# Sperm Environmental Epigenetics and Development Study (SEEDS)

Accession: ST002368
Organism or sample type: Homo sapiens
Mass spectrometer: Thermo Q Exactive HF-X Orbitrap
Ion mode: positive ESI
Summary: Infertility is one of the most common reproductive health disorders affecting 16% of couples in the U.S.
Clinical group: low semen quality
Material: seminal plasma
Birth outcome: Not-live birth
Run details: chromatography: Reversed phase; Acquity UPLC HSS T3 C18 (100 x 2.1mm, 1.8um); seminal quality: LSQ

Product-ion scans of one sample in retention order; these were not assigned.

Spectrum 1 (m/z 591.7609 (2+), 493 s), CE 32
110.0713 3
120.0811 7
392.1180 4
519.2433 7
519.7428 4
538.7661 4
548.2466 4
561.2556 4
569.7672 100
570.2678 52
645.2346 3

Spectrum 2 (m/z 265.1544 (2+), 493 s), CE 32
110.0712 33
170.9963 16
202.9864 12
220.9933 12
224.1415 13
232.9983 11
233.1474 85
233.6506 17
242.1517 100
242.6512 26
251.0084 11
255.6448 26
256.1491 59
265.1553 60

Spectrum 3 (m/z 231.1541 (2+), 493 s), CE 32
84.0442 36
84.0807 62
84.9599 26
86.0963 24
120.0813 100
144.1095 38
170.9142 45
183.9118 34
198.9853 37
199.0229 57
200.1531 69
200.6576 26
217.0326 99
222.1463 89

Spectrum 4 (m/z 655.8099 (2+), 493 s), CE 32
110.0715 80
120.0813 6
130.0660 4
140.0685 11
159.0926 10
213.0986 38
596.3002 9
625.3047 5
633.8164 100
634.3163 55
955.4713 6
1026.5416 9
1054.5306 14
1055.5334 6

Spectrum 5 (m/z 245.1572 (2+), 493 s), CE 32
70.0654 30
86.0965 100
113.0345 34
114.1031 11
120.0808 30
183.9126 46
185.1329 17
212.9457 11
213.9598 18
217.9561 20
218.8695 13
220.8842 13
227.1457 16
236.1535 30

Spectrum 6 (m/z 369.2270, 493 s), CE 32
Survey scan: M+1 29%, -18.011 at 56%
70.0652 80
81.0701 51
84.0444 53
93.0704 46
105.0697 39
107.0854 39
109.1007 53
110.0715 41
116.0721 55
135.1177 71
147.1175 84
161.1330 100
297.1882 65
333.2123 58

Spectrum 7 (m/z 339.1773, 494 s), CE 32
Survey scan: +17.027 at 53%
70.0659 8
84.0809 6
105.0691 6
142.9627 5
163.1676 5
202.8746 6
218.8701 7
220.8825 8
321.1716 8
339.1779 100

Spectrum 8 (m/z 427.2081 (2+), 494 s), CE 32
86.0965 28
227.0917 17
291.1217 20
291.6163 10
305.1198 20
305.6144 10
314.1245 35
314.6268 8
347.6637 19
361.6613 7
362.1583 6
370.6664 50
371.1676 13
427.2086 100

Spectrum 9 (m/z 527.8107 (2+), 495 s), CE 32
81.0701 3
86.0966 6
110.0718 11
175.1182 5
222.6562 8
287.1801 5
343.1861 4
351.6996 5
462.2634 23
462.7658 8
510.2999 4
518.8061 60
519.3063 30
527.8110 100

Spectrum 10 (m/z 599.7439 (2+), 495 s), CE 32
84.0442 10
110.0715 35
136.0754 9
411.1665 15
546.7344 13
547.2253 11
555.7369 19
556.2313 14
568.2028 11
568.7401 16
569.2360 14
577.7493 100
578.2499 44
581.3231 15

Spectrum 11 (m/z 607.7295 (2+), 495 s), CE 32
84.0445 34
84.0813 28
86.0964 42
110.0713 100
120.0808 50
129.1018 27
136.0759 23
512.2111 24
556.2153 63
556.7198 40
563.7211 47
564.2224 25
585.7369 54
586.2368 25

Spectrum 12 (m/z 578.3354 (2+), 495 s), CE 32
84.0444 9
86.0966 10
110.0714 22
186.1246 8
402.2234 9
490.7791 8
516.3055 8
547.3211 14
547.8204 7
568.8382 7
569.3315 32
569.8310 18
578.3391 100
761.4123 8
